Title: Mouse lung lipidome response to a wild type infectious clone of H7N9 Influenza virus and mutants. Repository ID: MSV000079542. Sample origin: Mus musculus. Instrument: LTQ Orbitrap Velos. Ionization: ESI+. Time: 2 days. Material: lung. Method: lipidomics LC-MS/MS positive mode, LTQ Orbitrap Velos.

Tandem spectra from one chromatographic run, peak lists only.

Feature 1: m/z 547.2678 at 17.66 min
Vs [> 50 %]	529.354
S [20–50 %]	530.414,528.395,491.221
M [5–20 %]	502.320,488.487,487.374,471.335,459.304,445.313,442.186,434.189,362.280,184.084

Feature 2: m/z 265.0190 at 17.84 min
Vs [> 50 %]	247.080
M [5–20 %]	237.151,229.209,223.050,219.225,209.116,206.976,191.136,177.151,165.194,151.180,149.057,121.133,109.137

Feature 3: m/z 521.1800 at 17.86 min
Vs [> 50 %]	503.355,502.361,184.032
S [20–50 %]	476.332,461.392
M [5–20 %]	513.015,504.232,489.378,485.434,475.309,463.358,462.369,447.159,445.370

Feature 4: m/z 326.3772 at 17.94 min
Vs [> 50 %]	250.951
S [20–50 %]	309.313,308.131
M [5–20 %]	291.175,285.069,284.221,281.202,267.228,266.112,251.815,239.260,175.070
W [≤ 5 %]	163.175

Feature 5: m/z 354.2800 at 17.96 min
Vs [> 50 %]	175.042,103.062
S [20–50 %]	337.188
M [5–20 %]	336.285,309.183,266.926

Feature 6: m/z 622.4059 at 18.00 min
Vs [> 50 %]	184.023
M [5–20 %]	605.492,604.486,577.325,496.424
W [≤ 5 %]	481.519

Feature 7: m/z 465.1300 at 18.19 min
Vs [> 50 %]	447.298,433.154,409.104,387.117
S [20–50 %]	448.138,420.276,258.943
M [5–20 %]	446.354,419.312,405.320,343.221,258.040,257.020,213.020

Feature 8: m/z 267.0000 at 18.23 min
Vs [> 50 %]	249.167
S [20–50 %]	211.199
M [5–20 %]	235.142,231.258,221.275,209.102,207.169,191.240,189.972,183.142,179.144,169.097,151.092,123.146

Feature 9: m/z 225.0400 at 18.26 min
Vs [> 50 %]	208.891,207.047
M [5–20 %]	193.037,189.148,183.031,179.095,165.134
W [≤ 5 %]	151.132

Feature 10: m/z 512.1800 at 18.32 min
Vs [> 50 %]	467.187,449.185
S [20–50 %]	495.410,494.371,493.385,466.529,375.119
M [5–20 %]	448.305,374.196,373.185,301.060,299.130,225.055,184.082

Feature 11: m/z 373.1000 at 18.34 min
Vs [> 50 %]	283.262
S [20–50 %]	287.006,284.266
M [5–20 %]	357.066
W [≤ 5 %]	286.008,285.008

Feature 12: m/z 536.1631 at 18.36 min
Vs [> 50 %]	299.061,281.050,149.044
S [20–50 %]	344.975,184.073,173.080
M [5–20 %]	415.035,359.027,341.017,326.964,225.042,223.063,221.084,167.055

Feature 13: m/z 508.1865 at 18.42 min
Vs [> 50 %]	462.980,445.131
S [20–50 %]	371.092
M [5–20 %]	297.028,222.993,166.915,149.013

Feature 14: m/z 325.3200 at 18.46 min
Vs [> 50 %]	307.228
S [20–50 %]	289.339,267.210
M [5–20 %]	308.273,297.363,280.317,279.216,269.332,265.233,179.193
W [≤ 5 %]	282.161,239.222,237.097,149.171

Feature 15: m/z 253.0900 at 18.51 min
Vs [> 50 %]	235.117
S [20–50 %]	210.940,195.033
M [5–20 %]	225.161,217.196,207.087,197.095,193.051,137.126,125.110,111.117
W [≤ 5 %]	236.121,211.920,165.110

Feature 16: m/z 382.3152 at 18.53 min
Vs [> 50 %]	364.269,175.078,103.064
S [20–50 %]	337.080
M [5–20 %]	365.275,346.307,323.376
W [≤ 5 %]	347.321,153.108

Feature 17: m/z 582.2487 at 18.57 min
Vs [> 50 %]	433.153,377.090
M [5–20 %]	321.028,244.997

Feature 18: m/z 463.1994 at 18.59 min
Vs [> 50 %]	463.199,257.033
S [20–50 %]	193.062
M [5–20 %]	211.072,179.046,177.067,163.051,161.036

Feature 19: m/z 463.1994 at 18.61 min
Vs [> 50 %]	256.943
M [5–20 %]	446.235,445.515,407.171
W [≤ 5 %]	419.325,193.037

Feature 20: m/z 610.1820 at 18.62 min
Vs [> 50 %]	355.069
S [20–50 %]	299.061,285.009,221.084
M [5–20 %]	425.325,418.995,415.036,400.984,281.050,239.094,184.073,149.044
W [≤ 5 %]	344.977

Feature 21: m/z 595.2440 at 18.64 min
Vs [> 50 %]	184.073
M [5–20 %]	495.891,381.402,327.886,185.075,155.119,150.137,93.970

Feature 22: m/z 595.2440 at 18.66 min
Vs [> 50 %]	577.361,184.063
S [20–50 %]	586.157,576.496,537.393,535.344,534.559,454.368
M [5–20 %]	578.183,550.362,532.359,495.255,457.373,313.296

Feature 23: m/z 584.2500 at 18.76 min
Vs [> 50 %]	433.152,377.090
M [5–20 %]	435.158,379.096,321.028,244.997
W [≤ 5 %]	434.157,378.094

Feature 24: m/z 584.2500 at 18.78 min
Vs [> 50 %]	433.105
S [20–50 %]	539.158
M [5–20 %]	435.129,434.107
W [≤ 5 %]	567.411

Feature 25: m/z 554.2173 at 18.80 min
Vs [> 50 %]	537.324
S [20–50 %]	536.585,509.421,491.343
M [5–20 %]	535.718,519.366,518.274,496.202,494.355,473.394,433.310,431.348,413.320
W [≤ 5 %]	327.328

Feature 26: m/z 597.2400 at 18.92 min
Vs [> 50 %]	579.182
S [20–50 %]	580.337,551.483,539.358,537.275,534.299,456.396
M [5–20 %]	552.341,536.330,533.409,515.298,469.377,353.269,195.059

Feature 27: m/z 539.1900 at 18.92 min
Vs [> 50 %]	377.090,321.028,147.020
S [20–50 %]	165.030
M [5–20 %]	483.128,302.058,301.059,300.061,283.047,282.051,241.061,184.072,175.015,149.044

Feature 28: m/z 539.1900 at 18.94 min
Vs [> 50 %]	433.150,377.105
S [20–50 %]	483.161
M [5–20 %]	522.197,521.510,506.173,435.176,379.120,378.061

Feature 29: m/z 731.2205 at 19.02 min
Vs [> 50 %]	195.035,184.073
S [20–50 %]	116.968
W [≤ 5 %]	716.009,641.485,483.850,441.893,368.133,265.003,213.162,195.980,151.033,118.151,116.914

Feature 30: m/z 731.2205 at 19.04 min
Vs [> 50 %]	194.968
S [20–50 %]	713.472
M [5–20 %]	714.595,672.658,671.696,633.651,546.557,184.011
W [≤ 5 %]	695.410,541.344
